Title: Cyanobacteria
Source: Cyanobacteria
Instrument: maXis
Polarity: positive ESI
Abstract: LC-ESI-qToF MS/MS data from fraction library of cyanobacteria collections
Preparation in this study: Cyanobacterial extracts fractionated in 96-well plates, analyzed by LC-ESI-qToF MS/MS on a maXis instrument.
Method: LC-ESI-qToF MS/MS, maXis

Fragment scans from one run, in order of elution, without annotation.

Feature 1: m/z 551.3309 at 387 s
141.0507(344)|142.0665(349)|171.0658(290)|203.1132(263)|233.0651(306)|243.1233(279)|272.1646(252)|294.1794(333)|308.1879(999)|335.1613(301)|414.2437(258)|424.1348(295)|457.2459(252)|457.7993(311)|458.2934(269)|465.2452(564)|507.2439(403)|513.3340(269)|525.3568(274)|543.2599(258)|548.3006(290)|549.2471(258).

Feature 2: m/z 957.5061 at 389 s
490.2700(999)|491.2736(240)|492.2673(234)|493.2692(63).

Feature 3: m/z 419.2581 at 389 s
53.8981(724)|119.0473(507)|127.0375(579)|174.0514(637)|209.1393(883)|210.9188(724)|225.1545(579)|293.1194(507)|308.1002(637)|320.1734(579)|347.1780(565)|350.8885(999)|354.7312(593)|358.1390(767)|366.1564(709)|378.1457(521)|384.8156(608)|388.0353(666)|390.2612(550)|413.2592(507)|413.7610(565)|416.2056(622).

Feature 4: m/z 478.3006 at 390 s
162.1314(168)|163.1429(179)|208.1246(156)|243.1207(164)|266.1869(217)|285.0966(183)|294.1800(168)|329.2073(213)|386.2224(191)|393.2312(221)|405.2076(160)|407.2411(164)|415.8606(164)|419.7127(172)|424.2382(187)|425.2307(179)|433.9007(194)|434.2600(999)|435.2596(294)|449.2765(621)|459.3089(168)|475.7721(248).

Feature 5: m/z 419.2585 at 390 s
125.0624(656)|127.0420(734)|149.0242(640)|153.0548(578)|200.9666(640)|223.1344(640)|228.1145(734)|238.1567(656)|245.1855(609)|282.9033(671)|290.1186(624)|293.1319(999)|294.1800(656)|319.1842(702)|322.1956(609)|325.1243(671)|333.1698(796)|334.8997(687)|345.1896(671)|359.6999(734)|385.9095(749)|417.2985(936).

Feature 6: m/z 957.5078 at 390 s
490.2695(999)|491.2723(374)|492.2679(300)|493.2701(132).

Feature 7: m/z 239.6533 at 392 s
154.1126(405)|162.0540(434)|162.9731(340)|165.1007(391)|169.0880(290)|182.0410(311)|187.9961(319)|192.1942(261)|193.1610(253)|203.1076(384)|204.1199(948)|211.1035(348)|211.1324(630)|218.1244(355)|219.0387(268)|221.1172(333)|222.7745(470)|225.1485(999)|226.1467(398)|236.1245(275).

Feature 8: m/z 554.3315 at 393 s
135.0464(289)|138.0921(429)|139.8715(266)|165.0834(285)|166.0860(373)|192.0988(275)|207.1665(252)|223.1310(592)|247.1085(247)|248.0793(257)|279.1230(243)|317.2099(238)|326.2228(252)|344.2026(462)|418.2636(359)|419.2759(285)|425.2342(355)|458.2937(252)|509.3921(275)|525.8224(252)|551.3536(999)|552.3590(705).

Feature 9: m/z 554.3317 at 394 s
109.0646(206)|121.0491(214)|164.0685(284)|165.0738(295)|222.1192(295)|248.0938(295)|322.2959(210)|333.2086(233)|344.1928(404)|389.2753(315)|418.2695(602)|420.4472(241)|424.2374(568)|425.2294(455)|438.2428(424)|460.2938(292)|490.3115(704)|520.2626(264)|551.2901(229)|551.3524(987)|552.2721(257)|552.3603(999).

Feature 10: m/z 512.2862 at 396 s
164.1098(71)|197.9874(80)|222.1488(91)|223.1289(124)|233.7762(86)|250.0460(100)|263.1310(83)|330.1805(298)|331.1841(201)|343.0045(71)|344.1955(999)|345.1957(205)|346.1942(113)|347.2428(67)|368.1970(80)|402.2812(79)|420.1944(80)|457.2907(167)|457.7838(150)|468.2408(76)|500.7748(88)|510.3415(73).

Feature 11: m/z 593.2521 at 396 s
111.0460(113)|135.0431(101)|150.9107(101)|166.0887(176)|224.2091(101)|235.8713(122)|248.0891(195)|347.1561(103)|354.4168(101)|375.2277(103)|395.6782(103)|416.1922(134)|460.2974(168)|526.3259(124)|531.2370(203)|561.2717(999)|562.2755(251)|563.2683(322)|564.2690(197)|590.2633(209)|590.3499(120)|591.2784(869).

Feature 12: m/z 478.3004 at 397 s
143.0861(317)|165.0880(366)|223.1253(274)|256.1687(324)|266.9210(288)|275.1179(366)|289.1226(373)|295.1841(338)|330.1997(281)|342.3849(317)|356.1304(352)|377.7159(309)|397.2030(324)|409.1828(309)|424.7339(324)|434.2537(415)|435.2676(647)|449.7326(443)|450.3195(281)|475.7933(288)|476.2705(999)|476.7445(324).

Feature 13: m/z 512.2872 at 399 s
223.1275(94)|344.1951(999)|345.1982(208).

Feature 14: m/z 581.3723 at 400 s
141.0721(126)|153.0816(118)|154.0854(103)|170.1091(165)|197.1477(116)|199.1479(114)|215.1389(111)|232.1020(131)|235.1347(105)|240.1907(116)|317.1249(107)|333.1098(105)|344.1901(101)|416.2415(120)|439.2099(111)|497.7897(105)|512.3048(999)|513.3141(272)|514.3134(124)|558.6892(111)|562.2630(109)|578.7831(116).

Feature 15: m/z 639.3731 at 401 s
170.0705(434)|177.0839(424)|196.0765(415)|240.1479(443)|257.0775(424)|265.1943(471)|271.0763(424)|451.2622(650)|467.2901(471)|468.2967(745)|478.1974(471)|485.3092(999)|486.3045(434)|522.3108(424)|530.3463(481)|547.3310(650)|603.3777(631)|621.3360(424)|621.3963(528)|622.3932(660)|623.4023(537)|636.5280(462).

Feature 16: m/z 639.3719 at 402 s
107.0434(633)|123.1291(797)|136.0754(670)|153.0424(569)|185.1015(620)|211.0950(582)|214.1274(645)|214.9086(544)|226.9616(569)|238.0521(531)|244.7742(569)|312.1795(544)|343.2473(557)|423.2589(569)|425.2690(544)|469.2710(620)|485.2957(873)|572.3478(595)|583.3362(569)|619.4321(810)|621.3918(961)|622.3845(999).

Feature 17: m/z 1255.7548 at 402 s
298.1149(72)|362.2709(81)|436.2915(79)|460.2987(109)|462.1279(89)|512.3058(127)|513.3212(72)|519.2585(75)|607.1849(101)|607.8325(77)|639.4001(999)|639.4908(72)|640.4069(508)|641.4032(302)|643.4364(87)|743.3137(75)|843.7521(81)|908.9403(95)|945.6450(89)|951.0504(99)|974.6145(75)|1062.1146(85).

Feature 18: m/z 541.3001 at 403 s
133.0837(574)|166.0883(407)|171.0221(411)|173.0190(366)|182.0437(253)|202.0636(628)|204.0589(665)|238.2209(258)|270.3151(407)|296.1696(230)|324.8799(230)|327.2373(230)|356.2429(230)|403.1745(312)|408.2285(389)|426.2344(972)|427.2439(470)|428.2271(999)|468.9980(253)|509.2686(307)|519.8115(235)|537.1547(289).

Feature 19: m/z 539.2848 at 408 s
173.0208(528)|180.0273(363)|202.0620(999)|204.0615(539)|268.0946(601)|287.0956(352)|408.2368(443)|422.8654(306)|424.2232(862)|425.2249(420)|426.2379(845)|427.2405(386)|427.5189(335)|428.2338(426)|429.2488(431)|440.2536(488)|441.2658(426)|442.2574(358)|443.2145(318)|507.2585(335)|508.0005(312)|537.7570(318).

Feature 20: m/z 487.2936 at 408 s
137.0170(273)|149.1163(244)|164.1061(999)|165.1109(224)|183.1219(204)|192.9951(224)|202.2208(259)|221.1112(229)|223.1221(209)|224.9123(204)|231.0693(209)|271.1610(219)|321.8558(219)|360.2138(472)|361.2144(249)|375.6685(229)|395.2972(298)|426.3027(412)|460.3152(239)|473.2972(343)|485.1016(239)|485.2740(219).

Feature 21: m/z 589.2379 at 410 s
123.0452(162)|137.0637(272)|166.0850(206)|171.1178(203)|180.0702(197)|248.0899(372)|249.1023(225)|253.1758(159)|279.1384(228)|287.2090(197)|306.2130(162)|324.0914(159)|384.1168(159)|452.2521(459)|460.3074(284)|481.2437(181)|521.2874(181)|527.3073(368)|561.2573(184)|562.2844(187)|586.3729(259)|587.3281(999).

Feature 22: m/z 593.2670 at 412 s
139.0771(55)|159.1111(58)|195.0021(66)|230.0783(52)|248.0888(107)|266.1120(48)|267.2202(48)|333.2081(54)|362.9287(72)|390.9059(60)|421.2667(51)|452.2456(180)|453.2505(58)|460.2857(155)|484.2345(50)|531.8638(57)|561.2707(96)|588.9105(50)|589.2732(51)|590.2618(105)|591.2795(999)|591.4315(76).

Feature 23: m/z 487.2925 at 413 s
112.1010(450)|163.0767(450)|164.1052(416)|169.1255(400)|181.1239(483)|214.0866(466)|233.0987(366)|234.1745(391)|257.1618(383)|271.2432(341)|316.2149(333)|321.1745(375)|360.2185(999)|365.1471(366)|367.2765(358)|376.2244(391)|400.2032(366)|406.1692(350)|416.2580(383)|421.2426(358)|475.3724(341)|485.2921(483).

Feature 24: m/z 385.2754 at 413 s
121.0642(758)|175.1109(758)|189.8454(620)|202.0455(775)|230.0149(809)|231.9021(792)|249.1526(723)|282.0969(999)|283.2211(706)|290.1421(740)|306.0737(792)|315.8965(809)|322.8637(637)|324.2204(878)|329.1266(740)|338.9139(603)|344.1400(758)|354.1801(947)|356.9007(620)|364.3837(672)|382.7335(637)|383.1930(792).

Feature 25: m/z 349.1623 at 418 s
179.0382(672)|191.0758(655)|201.8844(573)|211.0979(606)|239.1156(639)|279.1232(769)|282.9131(672)|283.1173(999)|289.1159(720)|291.1532(622)|295.1876(655)|313.1894(573)|326.9135(655)|328.1850(950)|347.2247(769).

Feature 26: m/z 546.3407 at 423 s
135.0430(955)|158.9629(601)|161.0624(591)|163.1478(505)|163.1935(505)|166.0865(999)|220.0932(633)|223.1222(505)|226.2155(526)|248.0900(537)|279.1298(526)|286.2466(548)|304.0645(548)|346.2282(526)|378.2543(548)|459.2870(516)|474.8820(516)|480.1222(516)|513.2894(601)|514.3011(558)|532.2629(516)|544.3471(773).

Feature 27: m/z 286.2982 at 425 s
73.9843(64)|123.0805(61)|132.1231(61)|136.1148(52)|137.0055(57)|143.0599(64)|205.1949(57)|211.1471(58)|212.0706(73)|216.2088(76)|219.0239(63)|220.9352(156)|223.1075(58)|235.0891(53)|245.0981(54)|254.2548(70)|260.0084(69)|270.0809(65)|270.1365(59)|280.0916(82)|284.2925(106)|284.3311(999).

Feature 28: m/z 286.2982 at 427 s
57.9864(76)|73.9107(76)|97.0643(80)|117.0945(94)|122.0780(96)|145.1071(73)|158.1210(80)|169.1813(73)|175.1083(67)|187.1649(73)|201.8872(73)|219.1832(88)|220.9354(205)|227.1985(100)|259.0402(72)|265.1519(73)|268.3000(129)|273.2166(84)|274.7780(78)|284.1999(70)|284.2982(80)|284.3315(999).

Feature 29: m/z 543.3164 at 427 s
109.0603(135)|162.0888(132)|281.9498(160)|290.9562(135)|291.2245(144)|315.2496(175)|371.1349(135)|398.2621(224)|417.7373(157)|426.2528(126)|427.2231(126)|430.2927(999)|431.2986(387)|462.2561(132)|477.2878(144)|479.3640(126)|506.3158(129)|507.4763(157)|520.7378(138)|538.9415(135)|541.3232(510)|541.3874(135).

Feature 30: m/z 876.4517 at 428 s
229.0949(115)|359.1545(102)|399.1373(98)|405.2307(100)|410.1692(102)|412.1627(117)|423.5039(106)|444.2105(119)|466.1915(104)|484.1819(133)|518.3589(173)|538.2480(154)|585.7266(117)|593.2784(999)|594.2802(467)|595.2701(121)|595.3990(100)|680.2363(104)|694.3877(100)|722.3493(653)|723.3571(273)|724.3722(169).

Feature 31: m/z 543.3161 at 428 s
162.0893(144)|214.0397(121)|238.1592(121)|265.1160(133)|274.2172(124)|313.1923(448)|326.2442(130)|334.0692(150)|398.2607(274)|404.1338(139)|405.2387(195)|426.3016(133)|430.2956(766)|431.2949(822)|431.4326(133)|433.6967(133)|439.2472(136)|450.7540(159)|498.3179(136)|526.3196(127)|541.3198(999)|541.3978(354).

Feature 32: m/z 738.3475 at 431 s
164.1229(297)|168.0675(263)|237.1410(268)|247.0868(280)|255.2332(291)|265.1844(280)|281.1685(377)|282.1697(257)|286.1088(263)|368.1925(297)|397.2449(685)|438.2891(303)|442.1640(308)|444.2966(251)|484.2776(999)|532.2817(257)|573.3480(314)|617.2844(268)|651.7709(268)|675.4240(320)|735.4833(291)|736.4774(320).

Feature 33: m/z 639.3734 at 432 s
216.9263(845)|226.9554(999)|247.1243(723)|256.1878(630)|266.1100(661)|273.1458(646)|284.7033(953)|288.9237(707)|323.1999(923)|373.9658(676)|383.0333(646)|442.3898(876)|478.3492(676)|486.7471(676)|499.9102(800)|502.3739(953)|538.8813(723)|581.3334(723)|586.3777(907)|621.3839(830)|622.3931(646)|636.3652(768).

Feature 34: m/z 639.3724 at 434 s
178.1048(621)|226.9495(524)|269.9567(597)|273.1542(560)|295.2082(524)|309.1838(548)|327.2051(524)|349.1830(573)|371.1656(999)|407.2610(524)|426.3146(633)|444.1581(524)|482.2866(500)|543.2885(585)|547.3456(573)|553.2814(633)|571.8337(585)|573.8532(524)|635.2729(524)|636.3004(573)|637.2865(926)|637.4453(573).

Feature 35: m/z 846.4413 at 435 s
125.0645(720)|136.0521(691)|164.1076(735)|221.1322(646)|228.1414(720)|317.1252(676)|374.2276(661)|381.1234(646)|405.2273(661)|414.2831(661)|471.2593(676)|478.8283(749)|532.1027(705)|554.3939(661)|564.2731(999)|574.3205(705)|648.2344(720)|692.4163(676)|825.9670(735)|843.5123(867)|843.5665(808)|844.5764(911).

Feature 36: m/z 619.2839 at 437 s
109.0727(365)|137.0590(351)|166.0859(895)|193.0078(379)|217.1255(331)|234.0709(365)|248.0939(999)|263.1658(358)|281.2016(331)|347.8824(337)|388.2464(351)|418.8744(331)|448.3086(413)|456.2170(337)|470.2805(517)|483.7701(337)|491.1120(324)|543.9423(337)|582.8743(331)|583.3375(868)|608.8037(365)|617.2975(372).

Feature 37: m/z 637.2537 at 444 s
135.0438(76)|138.0918(94)|153.0531(106)|166.0855(104)|193.0018(72)|202.0630(83)|248.0915(328)|249.0999(78)|286.0926(82)|372.2577(112)|482.2190(199)|483.2210(93)|484.2125(117)|486.2833(75)|524.2258(139)|539.3049(161)|540.3019(72)|575.2817(134)|577.2782(112)|619.2625(121)|621.2596(160)|635.3057(999).

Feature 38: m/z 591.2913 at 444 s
135.0469(369)|166.0847(712)|173.0389(315)|188.0859(335)|190.1001(356)|194.0136(308)|236.0896(991)|248.0903(561)|266.2467(369)|281.2713(410)|282.9393(356)|382.9780(328)|388.3243(335)|400.2814(356)|432.3103(636)|437.2804(383)|454.2921(506)|492.2587(335)|539.7769(328)|555.3382(999)|566.1738(315)|589.3807(356).

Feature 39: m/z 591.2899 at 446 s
135.0441(225)|138.0896(131)|152.0713(126)|166.0842(225)|174.0589(137)|177.1021(137)|195.0047(129)|198.1129(121)|208.1046(129)|236.0863(147)|266.2533(243)|289.1223(131)|292.2337(131)|306.8643(121)|418.3008(293)|432.3117(174)|433.8460(124)|472.2184(159)|555.3400(250)|556.3396(124)|589.2407(255)|589.3010(999).

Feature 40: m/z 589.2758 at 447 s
109.0630(186)|134.0629(159)|135.0430(461)|138.0899(191)|166.0859(999)|192.1021(136)|193.0031(123)|198.0510(125)|220.0971(148)|233.2006(132)|248.0913(615)|249.0921(188)|262.1398(184)|372.2888(159)|397.1698(179)|401.2886(168)|418.2965(384)|476.2562(134)|537.2923(141)|539.3124(243)|553.3233(550)|587.3939(216).

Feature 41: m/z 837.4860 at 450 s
171.1122(112)|186.0884(280)|223.1278(356)|309.1165(103)|374.2385(129)|375.2051(118)|396.2132(195)|413.0839(118)|414.2251(999)|415.2267(588)|416.2299(179)|421.2988(116)|484.2728(254)|527.3073(208)|528.3011(151)|529.3733(103)|594.2723(149)|623.8067(112)|629.3961(105)|703.8406(125)|741.7662(109)|808.6521(107).

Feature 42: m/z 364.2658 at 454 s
140.9610(437)|158.9613(905)|165.1237(479)|201.0763(406)|226.9565(999)|247.1304(551)|287.3117(385)|288.3119(520)|288.9330(489)|294.2172(500)|301.2186(500)|307.1154(468)|315.1928(479)|317.1638(437)|322.0023(437)|331.1694(468)|341.9393(437)|346.2745(458)|347.1775(489)|361.4453(489)|362.2061(697)|362.2402(447).

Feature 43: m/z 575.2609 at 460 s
135.0420(455)|138.0939(473)|139.0935(491)|153.0521(704)|166.0854(945)|167.0858(589)|178.1126(473)|198.1180(874)|248.0927(999)|288.9195(544)|346.2104(455)|355.1769(535)|372.2531(633)|381.1483(642)|385.2525(455)|404.2788(954)|437.7639(491)|446.8377(482)|469.2997(535)|539.3055(829)|551.3005(473)|572.3967(740).

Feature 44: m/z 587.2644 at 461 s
138.0893(453)|149.0591(364)|153.0546(369)|165.0828(266)|166.0856(999)|167.0730(271)|188.0917(364)|236.0910(591)|248.0918(266)|261.1552(295)|262.1068(699)|263.1116(271)|279.1920(458)|284.0991(280)|307.7052(350)|409.6941(271)|432.3062(394)|440.2741(305)|545.3654(276)|553.2274(320)|553.3217(344)|555.3304(394).

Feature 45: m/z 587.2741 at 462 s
103.8573(81)|135.0463(117)|137.0645(76)|149.0598(338)|166.0880(183)|180.1010(167)|186.0909(71)|223.1307(131)|228.0661(71)|230.0932(70)|262.1069(999)|263.1136(214)|267.1355(97)|284.0891(107)|293.1457(127)|395.1628(98)|442.2936(91)|476.2575(213)|539.3102(86)|553.3254(203)|554.3171(135)|555.3420(172).

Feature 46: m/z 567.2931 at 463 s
46.9532(54)|111.1171(77)|121.0664(65)|173.0348(68)|180.0996(99)|185.0344(97)|202.0839(61)|216.0797(94)|224.1074(56)|226.9507(60)|242.0513(70)|283.2523(55)|298.0848(122)|362.9211(106)|422.2453(209)|424.2420(170)|452.2531(56)|454.2730(999)|455.2763(395)|456.2703(515)|457.2690(128)|536.2884(70).

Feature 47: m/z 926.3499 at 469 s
226.9500(58)|619.2029(52)|641.1796(104)|642.1804(107)|643.1691(123)|643.2524(52)|644.1734(42)|661.1774(76)|771.2568(71)|772.2541(105)|922.0081(184)|923.0114(81)|923.5109(88)|924.3896(999).

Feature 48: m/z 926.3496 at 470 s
174.9398(55)|462.0672(44)|514.0632(49)|641.1769(86)|642.1934(55)|643.1713(203)|644.1794(72)|645.1598(53)|659.1769(41)|770.2551(126)|771.2580(54)|772.2581(140)|773.2534(40)|922.0063(171)|923.0182(85)|924.3934(999).

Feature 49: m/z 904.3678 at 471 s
128.1068(165)|130.0873(509)|156.1017(247)|182.1193(263)|213.1593(225)|257.1889(436)|284.2202(395)|285.2249(137)|407.0420(284)|408.0442(135)|409.0398(384)|411.3222(999)|412.3223(476)|492.0980(483)|493.0955(163)|494.0916(370)|495.0910(212)|496.3672(216)|619.1913(247)|621.1854(348)|622.1866(145)|902.4103(823).

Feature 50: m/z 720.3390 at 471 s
234.0802(713)|285.0763(713)|349.2017(761)|397.1917(777)|421.3163(698)|445.0184(634)|461.2941(920)|465.9734(730)|472.6905(618)|484.3968(682)|522.3195(793)|572.8306(650)|621.2513(999)|622.3430(634)|638.2911(713)|639.2921(634)|641.4274(825)|676.8471(682)|677.3677(856)|716.4779(634)|716.6562(634)|718.4503(666).

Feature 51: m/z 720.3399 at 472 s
210.0755(745)|226.9564(952)|302.0897(666)|336.1935(872)|342.1018(872)|351.2498(872)|360.1488(761)|374.1928(745)|450.9150(698)|460.0721(745)|467.1983(777)|498.2607(650)|636.3123(729)|637.2787(666)|638.2973(999)|655.3981(777)|655.7650(714)|677.3830(729)|692.4332(872)|709.4974(714)|716.7041(666)|718.8361(809).

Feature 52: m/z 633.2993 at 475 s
97.0623(306)|116.9588(337)|135.0418(512)|166.0873(562)|167.0828(306)|188.0617(531)|226.9527(449)|246.2235(350)|248.0943(749)|269.9467(293)|279.1286(474)|301.1140(368)|332.2460(300)|362.9342(406)|363.9278(312)|400.2827(306)|430.9198(593)|460.2557(456)|484.3039(293)|498.8605(337)|573.2952(325)|597.3520(999).

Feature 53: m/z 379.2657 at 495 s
137.1335(999)|153.1628(736)|174.9422(631)|190.9243(683)|249.9634(666)|251.1573(771)|263.1366(666)|265.1289(754)|285.2338(701)|313.2242(649)|326.8771(631)|329.2128(649)|340.8690(666)|365.2689(683)|377.2321(788).

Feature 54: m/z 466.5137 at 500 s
154.1325(540)|194.9381(500)|199.1087(824)|226.9495(999)|246.9710(500)|289.0650(554)|301.1497(608)|350.8994(648)|353.2706(513)|354.2175(567)|365.2502(500)|379.2684(554)|382.1185(554)|385.2956(526)|398.8943(688)|400.7686(513)|402.7791(635)|409.0982(500)|426.2979(648)|442.3035(554)|463.2847(580)|463.4381(540).

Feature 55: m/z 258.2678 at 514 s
103.0748(398)|107.0884(514)|107.9655(407)|111.1148(398)|123.0185(378)|166.1685(407)|171.9412(572)|178.9899(349)|179.1124(388)|182.0864(339)|197.0329(388)|201.8925(446)|204.1041(446)|207.1727(582)|211.1727(427)|215.9305(514)|215.9743(349)|227.0541(437)|232.0866(504)|240.2706(475)|242.1498(437)|256.2622(999).

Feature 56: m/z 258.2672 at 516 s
103.0678(431)|117.1288(409)|131.1069(443)|134.0652(465)|135.1157(511)|156.8870(420)|179.1019(420)|179.1205(545)|184.1008(420)|185.1256(454)|189.1600(999)|200.1094(624)|208.1730(443)|210.1964(658)|219.0981(465)|223.1309(647)|227.1502(511)|238.0149(567)|238.0917(511)|248.1731(522)|256.2643(500)|256.3008(613).

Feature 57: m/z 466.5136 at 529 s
109.1017(649)|135.1255(981)|140.0644(649)|167.0882(649)|186.1423(719)|193.0806(666)|225.1031(701)|242.2925(719)|302.8091(754)|313.2025(999)|365.3067(613)|384.7014(789)|409.3351(947)|421.3603(666)|427.3786(859)|429.3598(736)|443.3145(754)|447.3673(649)|464.1613(911).

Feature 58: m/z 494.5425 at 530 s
220.9305(704)|226.9535(579)|258.9532(545)|288.9208(999)|292.1824(420)|293.2209(556)|302.1307(431)|380.8196(409)|390.1933(511)|414.7847(465)|424.9259(545)|442.0165(522)|449.2761(442)|451.2820(397)|457.0329(477)|485.2808(454)|492.8992(590).

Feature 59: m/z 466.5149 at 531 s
214.2471(844)|215.2587(999)|221.1320(775)|243.2917(655)|265.9658(706)|270.3130(603)|288.2095(827)|295.1909(637)|296.1901(706)|297.1019(603)|363.1006(792)|384.1712(672)|389.2156(706)|423.1643(706)|445.3761(672)|446.3685(568)|450.3784(758).

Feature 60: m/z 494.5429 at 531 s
226.9464(564)|229.0650(999)|233.0794(629)|237.1071(612)|288.9203(758)|318.1996(596)|356.9231(612)|384.2571(805)|385.1627(564)|394.2337(644)|408.3136(693)|448.4883(693)|459.7434(790)|462.4698(644)|464.2648(773)|470.7493(564)|485.3078(612)|491.2356(644)|492.5352(564)|492.6693(387).

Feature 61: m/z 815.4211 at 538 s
135.0441(435)|138.0938(509)|166.0807(638)|172.0222(416)|200.9577(490)|243.9371(453)|248.0928(999)|279.1351(444)|306.0490(416)|336.9344(481)|362.9222(684)|370.2398(546)|377.0699(425)|385.1195(490)|403.0344(518)|523.2818(472)|652.7357(500)|680.0289(444)|757.4893(425)|795.5098(481)|812.5558(851)|813.6052(611).

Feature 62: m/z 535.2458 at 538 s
132.0017(228)|158.9653(383)|194.9352(202)|226.9461(215)|233.1127(207)|290.1621(261)|349.9342(223)|398.9179(261)|419.1885(257)|434.2499(346)|435.2453(523)|436.2636(337)|444.7701(223)|447.2138(422)|449.2240(232)|463.2817(211)|490.8693(253)|506.2380(350)|507.2741(817)|516.7394(202)|532.5106(215)|533.2543(999).

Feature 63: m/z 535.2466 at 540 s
180.0858(289)|274.9359(246)|308.2984(317)|414.4118(270)|420.1805(246)|423.9788(251)|433.2070(412)|434.2011(360)|434.2427(488)|435.2500(668)|436.2595(814)|447.2171(890)|447.7503(270)|448.2236(317)|461.2385(398)|463.2801(407)|464.2984(270)|506.2285(734)|507.2324(521)|507.2762(999)|508.2793(621)|533.2697(455).
